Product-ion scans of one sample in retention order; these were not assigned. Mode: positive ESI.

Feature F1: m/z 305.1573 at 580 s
80.9432 52
113.0577 70
156.9112 11
173.0144 130
175.9584 67
185.0665 93
192.9242 11
198.9857 82
217.1873 46
220.8653 98
221.0899 96
239.0847 89
243.9355 72
248.1456 104
249.1362 126
258.0739 74
271.1223 93
293.2033 70
301.7311 78
303.1418 93
303.2491 72
305.1587 999

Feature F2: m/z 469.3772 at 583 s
89.0578 272
90.9781 277
135.0060 408
184.8816 235
197.0609 230
200.9594 288
207.2221 183
216.9165 256
218.9135 199
224.0739 173
226.9491 282
230.2467 303
239.9894 188
251.1582 366
268.9661 335
274.8738 204
278.9365 382
298.8543 220
302.8823 199
339.2071 246
342.1833 361
392.3647 235
403.9005 261
404.9120 251
412.2704 199
421.3444 183
451.3594 235
466.5443 214
466.8017 178
467.2098 267
467.3130 288
467.3559 199
467.3990 314
467.4806 230
467.5294 565
469.3830 999

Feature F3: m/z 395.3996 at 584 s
90.9724 197
104.9999 150
109.1039 259
140.8997 274
158.9658 393
169.1062 217
183.0436 274
192.9657 228
197.0721 212
207.1678 264
226.9474 212
251.1645 259
260.9533 197
262.0754 217
262.2138 228
270.9817 197
281.1657 223
282.2168 207
307.2577 254
312.3282 217
320.2697 285
325.3241 331
335.3587 160
339.1815 217
348.1894 181
350.3519 191
357.1538 197
366.3501 150
369.2059 197
378.1374 166
378.3474 254
379.3195 207
393.2089 310
393.2986 150
393.3845 414
395.3983 999

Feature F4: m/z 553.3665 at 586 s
90.9781 288
154.0454 333
158.9651 325
161.0172 704
161.0803 280
161.1333 515
163.1535 363
174.0254 303
175.0445 303
195.0593 257
197.0665 340
216.9273 265
226.9618 424
234.9343 454
243.9387 303
254.0590 325
282.9789 333
298.3665 500
302.1319 318
323.3120 280
344.8770 310
357.1538 288
371.1568 340
373.2126 265
387.9663 310
465.7714 303
469.3654 394
487.1740 340
550.3647 340
550.6174 999
550.6866 325
551.2173 371
551.3306 333
551.4800 484
551.6390 779
553.3663 454

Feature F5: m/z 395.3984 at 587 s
90.9743 606
111.1128 333
124.9616 341
154.8633 452
158.9605 717
165.1634 307
175.1682 248
175.9585 316
180.9622 444
213.0438 341
220.1155 324
224.0740 282
226.9518 777
240.9020 273
241.9740 299
242.9244 367
254.1636 256
256.9574 273
261.1879 256
266.2893 333
326.0885 290
327.1448 487
351.0669 393
351.2420 290
351.3388 290
365.3196 529
375.3051 265
376.3496 290
378.3849 273
379.3154 666
381.2406 265
381.3260 376
392.3647 341
393.2005 316
393.3704 299
395.4034 999

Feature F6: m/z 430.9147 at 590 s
90.9780 152
133.0886 111
154.0592 109
158.9646 779
159.1131 22
182.0498 52
224.0829 109
226.9527 999
226.9941 190
227.1050 41
227.9567 98
230.8656 109
231.0016 106
239.0418 103
267.2570 76
270.9654 176
271.0701 109
294.9388 220
295.0986 155
296.1078 163
296.9855 111
311.2155 106
332.1371 76
359.1255 81
362.9307 198
371.1530 133
377.3995 136
385.8546 81
386.3547 87
389.0049 84
389.1657 71
429.3271 117

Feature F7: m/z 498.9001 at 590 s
80.9451 179
125.0906 160
158.9617 989
161.0197 121
168.9925 204
169.1916 115
177.1129 121
187.1171 211
189.0229 169
216.1018 153
216.9268 172
226.9498 999
227.9597 156
228.0077 115
236.9102 220
239.0879 140
246.0642 233
294.9457 115
296.8657 121
301.0341 137
315.0750 144
315.1032 118
320.8679 207
325.3314 150
350.8062 124
353.3654 144
362.9200 220
363.9340 115
372.1726 140
383.2892 118
401.2997 169
405.0442 137
430.9211 144
450.4527 198
494.8308 134
496.3666 172

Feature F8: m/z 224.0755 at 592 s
95.0178 608
109.0768 999
142.9462 521
148.9822 825
152.0443 738
166.1307 724
167.1187 637
206.0533 637
218.2788 72

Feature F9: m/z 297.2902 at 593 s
90.9753 126
95.0585 136
116.0711 124
133.0909 100
158.9602 121
159.9644 21
162.9987 106
184.8882 129
185.9332 59
191.1088 59
197.0582 108
203.1696 67
229.0025 111
238.1574 88
240.8836 23
250.8906 157
252.8792 121
254.2883 106
255.2203 129
255.2965 106
264.0975 111
266.2505 113
279.1559 88
280.2598 126
282.1702 67
295.2711 142
297.2917 999

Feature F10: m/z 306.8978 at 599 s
124.0866 365
139.1424 500
142.1084 471
158.8925 413
158.9251 749
159.1056 355
165.1138 461
184.8829 442
190.0988 403
207.1281 999
208.0474 643
219.1463 394
220.0007 423
222.9120 451
225.8843 403
226.1294 451
231.0924 547
232.8972 375
235.0016 365
242.9152 461
244.8869 346
249.1362 864
250.1732 509
250.9033 730
250.9395 365
262.9196 557
268.9109 432
280.8926 471
283.9130 355
284.8961 500
286.9259 442
289.1765 355
291.2426 480
295.9129 480
305.0976 577
305.1609 922

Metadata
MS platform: maXis
Study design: Skin swabs from Hadza people and from chimpanzees, plus environmental items such as repellents, were profiled by untargeted LC-MS/MS. The design compares skin of different body sites and species against control blanks.
Method: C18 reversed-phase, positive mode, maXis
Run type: blank
Project: Skin of the Hadza - C18-LC-MS/MS Positive Polarity
Accession: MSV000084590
